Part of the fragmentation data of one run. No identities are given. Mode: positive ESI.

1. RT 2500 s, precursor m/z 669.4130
#m/z	relative abundance %
432.0871	12
484.4761	29
520.8824	10
557.2826	11
564.1620	19
571.5112	16
581.5629	10
605.6791	15
606.6531	28
609.5864	13
611.4573	52
613.2572	100
624.4626	58
651.5555	41

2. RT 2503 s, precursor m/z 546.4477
#m/z	relative abundance %
123.0816	4
241.1951	4
361.3029	8
373.3403	4
423.2085	5
441.2440	6
447.2983	100
465.2891	8
483.3463	13
487.3106	5
488.3604	5
501.2705	17
528.4340	34
529.4558	56

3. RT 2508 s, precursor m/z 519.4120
#m/z	relative abundance %
391.3995	3
392.3011	3
393.2055	3
415.0964	5
416.2742	2
440.3172	3
445.4550	3
461.4367	4
474.3912	6
483.7134	5
500.5275	100
501.5237	74
502.3703	10
503.1881	5

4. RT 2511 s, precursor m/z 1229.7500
#m/z	relative abundance %
791.7064	3
813.9821	3
903.6349	3
938.7911	100
987.7980	4
1083.5873	3
1094.6207	5
1099.9564	5
1113.8981	4
1142.2971	5
1144.6318	2
1195.9773	3
1210.9371	4
1212.0239	13

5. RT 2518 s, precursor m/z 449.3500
#m/z	relative abundance %
85.0703	23
100.0728	12
141.0669	65
142.1156	53
143.0717	15
148.9652	13
149.9695	10
289.1537	40
290.1648	100
291.1511	98
308.1894	23
309.1875	25
404.2377	11
431.3478	20

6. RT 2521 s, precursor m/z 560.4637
#m/z	relative abundance %
227.1125	4
357.1291	4
387.2258	5
460.7197	6
461.4185	100
462.3249	7
497.3626	16
498.2425	4
500.4645	10
502.5382	10
515.2966	34
524.6506	5
542.3927	47
543.4738	23

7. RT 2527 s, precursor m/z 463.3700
#m/z	relative abundance %
141.0930	43
142.1611	39
155.0563	34
156.0524	37
289.1569	30
290.1503	60
291.1064	45
304.1757	42
305.2037	53
308.2178	25
309.1339	25
351.1558	28
445.5251	47
446.1792	100

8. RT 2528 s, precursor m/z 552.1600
#m/z	relative abundance %
237.0752	100
239.2080	8
503.1342	24
507.4951	4
533.6111	4
534.9411	24

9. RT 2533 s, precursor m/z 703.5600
#m/z	relative abundance %
184.0039	100
184.9772	30
185.9784	12
644.5060	2
685.6586	18

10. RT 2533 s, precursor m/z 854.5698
#m/z	relative abundance %
91.0538	3
102.0545	3
120.9654	27
124.0361	9
124.9991	7
184.0719	100
207.9969	4
222.0121	50
463.2171	3
485.2014	3
487.2168	2
767.4479	4

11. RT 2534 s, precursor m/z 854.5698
#m/z	relative abundance %
184.1152	26
221.9161	63
549.5534	8
588.3104	12
610.7255	29
633.6784	16
655.6094	25
669.6758	94
753.5597	100
767.5057	50
795.7601	8
796.6902	7
822.6915	10
836.6495	34

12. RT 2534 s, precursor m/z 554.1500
#m/z	relative abundance %
95.0850	6
109.1006	4
153.1788	3
175.1767	3
184.0726	6
213.0217	3
237.0776	100
238.0786	28
239.0742	60
255.2305	7
270.7206	3
385.2220	3
387.3302	3
407.4745	3

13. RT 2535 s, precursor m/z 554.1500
#m/z	relative abundance %
237.0639	100
238.0331	38
239.0936	78
255.1917	4
491.4417	7
505.1455	48
509.4688	12
535.6288	6
536.5439	21
537.1967	32

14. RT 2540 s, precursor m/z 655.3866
#m/z	relative abundance %
194.9202	100
203.0703	31
371.2238	30
470.4242	31
579.4785	25
591.5791	23
592.5182	64
595.4690	27
596.6786	24
597.4946	41
599.3954	44
610.4937	47
637.5505	100
638.5177	51

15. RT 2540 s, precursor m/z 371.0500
#m/z	relative abundance %
116.9673	15
159.0138	3
192.8961	2
195.0346	100
268.9480	8
310.9950	10
329.0054	11
353.0413	5
371.0522	6

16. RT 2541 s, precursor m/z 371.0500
#m/z	relative abundance %
128.9894	9
147.0881	8
195.0100	25
241.1321	11
259.1481	35
269.0103	5
294.9892	13
311.0652	11
313.1425	3
325.3584	4
326.2690	3
328.9970	100
352.9884	27
355.1010	33

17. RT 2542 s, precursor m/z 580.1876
#m/z	relative abundance %
239.2906	17
240.2570	22
265.2931	20
266.1959	34
267.3198	21
323.1739	100
324.2532	29
476.3677	14
482.5280	23
503.3225	14
517.4470	15
535.5649	61
561.8358	18
562.4658	63

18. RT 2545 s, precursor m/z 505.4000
#m/z	relative abundance %
281.1219	34
282.1241	14
283.1025	49
417.1014	11
429.2674	10
442.2688	12
445.3643	15
447.3260	17
459.3919	16
460.3054	84
469.4395	12
487.4061	100
488.3959	23
496.8581	9

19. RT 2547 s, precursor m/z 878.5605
#m/z	relative abundance %
184.0224	100
350.2810	5
351.2751	3
550.4264	4
566.3159	3
567.3959	4
568.3622	5
633.5573	4
634.6500	23
693.5081	5
791.5851	8
820.6737	3
833.6400	6
860.5763	7

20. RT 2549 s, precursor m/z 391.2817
#m/z	relative abundance %
113.0601	32
148.9749	95
167.0034	19
261.1112	22
265.1422	2
279.1466	100
373.3397	8

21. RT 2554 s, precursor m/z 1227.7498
#m/z	relative abundance %
415.4045	20
719.5002	16
724.7531	30
846.8724	21
890.6232	20
914.7296	20
953.6379	22
1003.7594	27
1077.5876	16
1087.5878	17
1112.8042	15
1174.3528	20
1209.9585	100
1227.7402	79

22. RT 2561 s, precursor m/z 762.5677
#m/z	relative abundance %
184.0547	46
211.0089	2
505.2227	3
506.2898	4
549.6380	3
577.5672	100
578.7467	4
590.6028	3
621.5665	90
704.5884	15
706.5859	5
727.1897	14
730.6890	3
744.5996	22

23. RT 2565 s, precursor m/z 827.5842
#m/z	relative abundance %
93.0696	3
95.0851	5
97.0643	2
102.0545	100
109.1006	2
121.1007	5
133.1005	2
135.1160	3
146.9808	3
184.0721	16
203.1778	3
279.2666	11
324.2881	3
644.4683	3

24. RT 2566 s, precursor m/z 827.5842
#m/z	relative abundance %
269.2356	2
324.2888	29
361.2804	16
441.2362	3
496.3231	8
542.3165	32
583.5479	100
584.4479	3
767.5270	11
768.5433	7
782.5524	30
809.6368	6

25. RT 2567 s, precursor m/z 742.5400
#m/z	relative abundance %
184.0224	100
599.6460	6
601.5740	58
649.5520	17
655.3518	6
661.6471	6
679.6692	13
683.5347	71
684.6014	7
696.6212	12
697.5289	74
698.4525	10
724.6357	29
725.6066	13

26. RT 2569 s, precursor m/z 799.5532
#m/z	relative abundance %
183.9922	52
461.3677	20
463.3877	16
551.5877	19
552.6010	100
581.4213	22
607.5281	42
614.6161	68
627.5759	18
740.6909	18
741.6475	22
743.5857	29
781.6154	89
782.4760	18

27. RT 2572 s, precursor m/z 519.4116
#m/z	relative abundance %
163.0636	15
281.0282	33
297.1735	19
327.3778	13
389.3423	10
415.1489	24
456.2560	23
461.4176	12
474.4317	83
483.8123	9
500.5061	49
501.4878	100
502.3485	11
503.2238	20

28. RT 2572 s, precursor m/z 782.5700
#m/z	relative abundance %
184.0433	78
184.9297	10
509.6798	16
526.1326	6
551.5019	9
565.6633	8
583.5662	100
584.3890	6
641.6558	40
670.6344	7
681.6857	21
723.6063	9
764.6345	37
782.5756	7

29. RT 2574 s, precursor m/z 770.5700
#m/z	relative abundance %
313.2797	3
421.3357	2
551.5704	18
552.6094	33
553.5788	100
599.5533	91

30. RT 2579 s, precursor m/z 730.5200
#m/z	relative abundance %
184.0644	100
185.0308	25
186.0362	11
667.2478	2

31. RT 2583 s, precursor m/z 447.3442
#m/z	relative abundance %
99.1101	15
141.0366	61
148.9432	8
287.9046	2
289.1026	100
307.1827	25
431.1866	2

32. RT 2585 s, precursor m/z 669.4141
#m/z	relative abundance %
431.4598	16
432.1794	29
484.5003	24
544.5345	23
564.0289	37
605.8348	14
606.6825	22
610.4698	19
611.4302	100
613.4639	64
624.5068	63
650.9882	32
651.6354	56
652.5853	13

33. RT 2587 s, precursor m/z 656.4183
#m/z	relative abundance %
443.1720	2
444.1772	4
499.2364	35
500.2397	100
555.2986	14
556.3017	78
612.3639	19

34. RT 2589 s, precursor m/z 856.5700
#m/z	relative abundance %
183.9817	100
184.9807	23
185.9385	8
671.5312	15
838.5883	4

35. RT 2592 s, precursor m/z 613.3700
#m/z	relative abundance %
357.0652	2
358.0641	2
443.1735	2
444.1772	14
445.1806	17
499.2362	5
500.2397	48
501.2432	100
556.3021	3
557.3047	13

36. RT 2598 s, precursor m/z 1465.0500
#m/z	relative abundance %
611.5537	10
689.6931	12
728.5712	15
730.7601	22
736.7391	8
760.8850	13
761.8276	11
773.5410	11
896.5664	100
913.8910	9
1208.9845	26
1210.9337	30
1293.5110	19
1447.0817	24

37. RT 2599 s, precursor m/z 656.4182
#m/z	relative abundance %
443.1734	5
499.2365	100
555.2986	67
611.3605	15

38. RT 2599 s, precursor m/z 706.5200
#m/z	relative abundance %
124.9992	3
184.0723	100
185.0759	23
186.0766	11

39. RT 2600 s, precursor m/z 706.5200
#m/z	relative abundance %
184.0292	100
185.0270	28
186.0248	12

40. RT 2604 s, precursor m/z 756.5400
#m/z	relative abundance %
184.0007	100
184.9992	26
185.9913	11
615.6751	3
697.5592	9
738.6980	2

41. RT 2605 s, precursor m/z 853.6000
#m/z	relative abundance %
184.1271	2
324.3766	17
350.3552	7
361.3522	4
387.3999	7
496.4526	5
522.3956	2
542.3951	9
568.3667	13
569.5751	2
609.5272	100
807.9181	3
808.7089	25
835.7167	5

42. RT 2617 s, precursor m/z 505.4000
#m/z	relative abundance %
207.2629	8
281.1119	21
282.0839	9
283.0317	44
417.2596	18
424.3656	9
442.3566	27
447.3856	14
459.3713	20
460.4052	90
469.5153	11
487.4377	100
488.3171	23
489.1790	14

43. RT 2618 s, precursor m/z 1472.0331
#m/z	relative abundance %
543.6208	40
544.7690	12
667.6445	45
668.4347	20
726.6504	100
727.5789	32
734.5632	42
735.5184	16
767.5374	23
768.7369	54
903.6113	20
937.7731	15
951.7318	12
1412.2131	17

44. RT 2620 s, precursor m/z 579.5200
#m/z	relative abundance %
123.1282	9
137.0784	9
239.1977	47
240.2128	44
241.2260	14
247.2377	13
248.2984	21
265.2585	72
266.2542	100
267.2181	41
321.2950	20
322.2792	29
323.2870	26
504.5962	13

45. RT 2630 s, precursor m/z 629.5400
#m/z	relative abundance %
203.1552	3
204.1068	3
269.2639	6
270.2495	6
271.2335	3
341.3626	65
342.3394	100
343.3145	48
344.2923	3
396.3764	2

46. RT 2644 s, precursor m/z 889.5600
#m/z	relative abundance %
269.2476	3
341.3804	2
342.3287	3
343.3775	8
344.3600	3
610.6656	2
627.6216	19
628.5991	28
629.5817	100
704.6500	8
813.6973	3
831.6472	5
871.5471	8

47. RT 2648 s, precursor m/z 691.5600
#m/z	relative abundance %
124.9991	3
184.0720	100
185.0757	30
186.0765	12

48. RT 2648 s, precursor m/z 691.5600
#m/z	relative abundance %
183.9677	100
184.9721	33
185.9653	12
522.5944	4
672.6553	3
673.6018	16

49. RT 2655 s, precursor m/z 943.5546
#m/z	relative abundance %
195.0343	56
337.2781	10
341.3215	15
361.2361	43
603.3425	30
639.3235	100
655.6104	28
659.2999	14
683.6404	53
699.8292	9
701.5907	28
771.8018	9
883.6227	10
925.6769	31

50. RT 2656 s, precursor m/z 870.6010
#m/z	relative abundance %
184.0812	4
288.1707	2
341.3427	4
577.6593	41
584.4915	2
626.6747	3
651.6226	13
652.6611	20
653.6021	100
685.7708	7
810.6985	3
812.6262	4
825.5863	7
852.4891	13

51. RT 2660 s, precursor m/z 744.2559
#m/z	relative abundance %
183.9955	26
281.0400	7
297.0362	6
355.0626	26
371.0486	25
429.0606	100
445.1135	46
519.1547	6
651.0891	6
666.5504	7
667.1781	33
681.1791	38
684.4867	9
726.6447	8

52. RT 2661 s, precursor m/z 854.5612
#m/z	relative abundance %
183.9978	100
185.0684	14
611.6599	12
810.5374	4
837.7531	2

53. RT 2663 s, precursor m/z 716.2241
#m/z	relative abundance %
183.9722	26
281.0416	10
297.0707	8
355.0700	28
371.0849	31
429.1093	100
445.1179	52
519.2367	6
547.5092	5
651.2250	9
666.1061	7
667.1906	87
681.2546	47
698.6311	4

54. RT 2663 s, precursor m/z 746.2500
#m/z	relative abundance %
184.0073	67
357.0316	19
371.1149	20
373.0660	25
429.1588	38
430.2417	36
431.0895	100
447.1708	30
575.6399	59
669.2145	48
683.3344	43
686.5441	37
687.5710	14
728.5673	48

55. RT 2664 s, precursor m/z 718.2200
#m/z	relative abundance %
184.0415	51
355.1542	19
372.1400	13
373.1685	22
429.0715	40
430.1348	28
431.0933	89
445.2225	14
446.1649	20
447.1392	53
653.2653	20
668.7086	37
669.3156	100
683.2238	76

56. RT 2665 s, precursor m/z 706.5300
#m/z	relative abundance %
183.9853	100
184.9957	24
185.9803	10

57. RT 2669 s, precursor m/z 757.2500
#m/z	relative abundance %
124.9989	3
184.0720	100
185.0756	22
186.0763	11

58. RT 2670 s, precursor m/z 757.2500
#m/z	relative abundance %
184.0251	100
185.0076	28
186.0900	12
616.6947	2
675.3781	2
697.5597	13
698.6200	7
738.5782	8
739.6704	5

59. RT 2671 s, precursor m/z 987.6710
#m/z	relative abundance %
219.1146	10
362.1530	8
564.4084	12
579.3884	9
624.4556	100
628.6625	9
686.4806	5
743.6003	11
767.5789	12
783.5934	49
787.6173	12
799.5707	56
828.6226	15
929.5905	4

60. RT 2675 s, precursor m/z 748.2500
#m/z	relative abundance %
184.0285	100
357.1500	24
373.1119	13
431.1185	54
432.1874	38
433.1316	52
447.2690	21
448.2271	16
449.1597	21
496.5004	26
671.1055	69
685.2870	52
729.7164	14
730.6410	19

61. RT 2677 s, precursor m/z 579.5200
#m/z	relative abundance %
135.0477	12
239.2176	38
240.1900	42
241.1942	13
247.1656	18
248.2206	26
249.2308	10
265.2363	80
266.2404	100
267.2571	46
322.3310	16
323.2605	11
504.5708	11
505.5797	20

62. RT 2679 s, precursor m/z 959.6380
#m/z	relative abundance %
571.4328	11
572.7208	7
577.6422	10
580.5399	8
628.5862	20
648.2524	10
654.6743	100
679.6869	8
699.7999	28
729.8027	9
901.8424	8
923.7223	8
941.7054	36
943.6400	7

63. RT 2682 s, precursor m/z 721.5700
#m/z	relative abundance %
184.0722	100
185.0759	24
186.0766	11

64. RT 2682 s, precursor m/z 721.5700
#m/z	relative abundance %
184.0499	100
185.0042	26
185.9949	12
703.6425	25
704.3566	2

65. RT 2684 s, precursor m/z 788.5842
#m/z	relative abundance %
184.0225	22
575.6871	2
603.6127	100
604.4653	3
616.5675	9
647.5847	26
728.6593	3
730.5951	21
732.5261	3
770.6255	16

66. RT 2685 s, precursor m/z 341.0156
#m/z	relative abundance %
81.1132	14
83.0987	7
97.1035	16
109.1387	14
123.0894	13
136.9822	9
249.2292	9
265.3294	8
267.2911	38
285.2797	49
322.3406	22
323.2527	25
324.9929	100
326.1306	8

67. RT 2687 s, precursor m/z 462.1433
#m/z	relative abundance %
149.0436	26
167.0533	10
247.8370	6
275.9292	6
341.0167	23
342.0155	58
359.0248	29
360.0268	100
430.0902	10

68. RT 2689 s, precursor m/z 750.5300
#m/z	relative abundance %
184.0012	100
359.2405	19
364.2540	37
392.2834	43
432.1602	14
433.1899	22
449.1349	15
496.4751	17
578.5902	14
609.5558	30
673.2422	28
687.4252	38
691.6039	57
732.6356	46

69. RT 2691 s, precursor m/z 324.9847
#m/z	relative abundance %
205.0880	9
221.1790	8
223.2028	16
237.2856	10
253.1219	8
264.9346	18
266.2477	9
267.1080	24
268.1622	8
279.3093	11
289.2640	31
306.2351	15
307.1801	100
308.2691	9

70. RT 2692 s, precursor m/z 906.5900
#m/z	relative abundance %
341.1180	9
355.1883	13
429.1956	37
452.3827	8
601.6547	28
603.6387	9
627.6581	12
646.6593	18
843.7482	11
848.6583	100
870.7010	8
874.7433	10
888.6635	31
889.6702	12

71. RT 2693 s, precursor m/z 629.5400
#m/z	relative abundance %
203.2042	4
269.2835	5
270.2514	7
271.2912	2
341.3754	65
342.3494	100
343.3360	53
344.3365	3

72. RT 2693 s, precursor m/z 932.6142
#m/z	relative abundance %
184.0722	4
286.9886	100
287.9919	19
330.3850	3
442.1282	3
556.7429	4
627.5361	9
699.8709	3
799.8118	4

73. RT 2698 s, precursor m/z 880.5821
#m/z	relative abundance %
184.0275	27
575.5771	4
627.6333	8
636.6649	7
652.6451	2
695.7312	3
793.5475	12
820.7025	3
822.1383	9
822.7405	100
835.4283	6
862.6416	13

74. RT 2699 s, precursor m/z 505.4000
#m/z	relative abundance %
281.1688	7
283.0732	17
417.2962	9
429.3885	8
431.4817	8
442.3323	12
445.3843	17
447.3271	12
459.5164	22
460.3643	68
469.4693	14
487.4021	100
488.3210	27
497.3686	11

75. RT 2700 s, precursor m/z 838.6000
#m/z	relative abundance %
568.4458	8
651.6519	7
652.6689	11
653.6167	100
654.2588	3
697.5522	15
780.7505	7
806.6768	3

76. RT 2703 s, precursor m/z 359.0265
#m/z	relative abundance %
114.9019	11
165.1960	21
215.2110	16
246.2011	18
275.2108	17
285.2330	16
295.3694	16
302.3523	17
313.2445	44
314.3304	100
317.2417	21
340.3931	28
341.2333	96
342.3601	49

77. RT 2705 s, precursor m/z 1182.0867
#m/z	relative abundance %
573.1650	28
601.1320	45
673.0994	16
677.6080	2
701.0941	68
701.9055	2
1041.4825	2
1122.7775	2
1162.8153	2
1164.0936	24
1165.1014	100
1168.1458	3

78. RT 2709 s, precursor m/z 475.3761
#m/z	relative abundance %
85.1152	33
99.0729	43
141.0774	78
155.0869	54
169.1101	35
289.1533	100
303.1727	87
307.1711	60
317.1026	75
321.1918	47
335.1984	37
339.3771	31
419.3280	27
457.3465	28

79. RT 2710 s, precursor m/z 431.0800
#m/z	relative abundance %
98.9837	17
149.0440	52
150.0429	8
151.0407	18
167.0543	12
225.0414	6
326.9819	13
341.0162	14
342.0165	18
343.0138	63
344.9924	5
359.0266	21
360.0272	27
361.0240	100

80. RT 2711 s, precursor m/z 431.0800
#m/z	relative abundance %
320.9354	4
341.0830	20
342.0597	32
343.0823	100
361.0810	3

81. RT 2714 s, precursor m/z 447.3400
#m/z	relative abundance %
115.9841	5
149.0224	100
149.0442	30
151.0411	11
167.0340	6
167.0546	9
324.9702	5
341.0150	9
342.0137	12
343.0139	51
359.0280	16
360.0277	15
361.0240	98
431.0857	9

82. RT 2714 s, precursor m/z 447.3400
#m/z	relative abundance %
99.1142	6
141.0997	24
148.9483	3
289.0772	42
307.1522	13
343.0071	4
430.2949	3
431.0864	100
432.0383	2

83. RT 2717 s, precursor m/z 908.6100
#m/z	relative abundance %
95.0849	8
184.0724	19
220.9124	5
272.3421	6
286.9887	26
338.1405	5
339.2871	5
342.3026	5
360.7203	5
453.9837	5
498.1608	6
597.9630	5
603.5299	100
780.5912	5

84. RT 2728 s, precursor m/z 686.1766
#m/z	relative abundance %
149.0437	21
184.0722	61
221.0824	20
223.0630	19
225.0416	22
285.0082	33
299.0594	33
341.0167	24
343.0125	26
355.0675	100
357.0652	30
359.0274	39
360.0273	21
361.0236	38

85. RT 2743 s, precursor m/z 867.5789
#m/z	relative abundance %
341.3628	9
604.7147	71
652.6567	25
668.5948	8
681.7147	13
682.6876	100
744.5864	8
766.7112	9
768.5411	10
780.6361	9
808.6923	22
809.7540	25
832.1648	8
849.7712	36

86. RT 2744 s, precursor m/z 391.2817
#m/z	relative abundance %
113.0875	37
149.0049	100
167.0268	23
261.0204	28
279.1508	94
346.2862	2
373.3589	9

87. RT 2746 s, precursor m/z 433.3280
#m/z	relative abundance %
98.9836	100
149.0223	34
208.9513	8
210.9489	15
238.9980	2

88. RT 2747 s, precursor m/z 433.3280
#m/z	relative abundance %
85.1007	29
127.0835	62
141.0746	64
149.0559	18
275.0791	95
289.0914	100
293.2457	30
307.2276	23
318.9133	10
320.9409	46
322.9229	38
388.3464	5
415.3546	19
416.4167	7

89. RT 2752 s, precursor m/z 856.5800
#m/z	relative abundance %
183.9872	100
184.9712	2
552.4550	3
570.3732	3
628.6094	5
671.5533	47
769.5712	30
798.6604	3
838.6199	7

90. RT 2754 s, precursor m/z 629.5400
#m/z	relative abundance %
203.1842	3
204.2194	2
269.2294	4
270.2520	5
271.2034	2
341.2694	62
342.3132	100
343.2712	54
344.1884	3

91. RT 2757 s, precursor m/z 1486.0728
#m/z	relative abundance %
730.6272	94
731.5853	3
744.6647	13
756.6324	100
770.6103	17
913.7096	5
939.8019	6
1427.2292	6

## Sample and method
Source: Mus musculus
Mass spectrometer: LTQ Orbitrap Velos
Preparation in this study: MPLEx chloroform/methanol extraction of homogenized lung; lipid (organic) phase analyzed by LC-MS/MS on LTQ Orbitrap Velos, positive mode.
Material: lung
Time: 7 days
Method: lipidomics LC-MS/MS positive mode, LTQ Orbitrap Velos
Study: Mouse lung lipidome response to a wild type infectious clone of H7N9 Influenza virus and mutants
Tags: omics, lipidomics, H7N9
MassIVE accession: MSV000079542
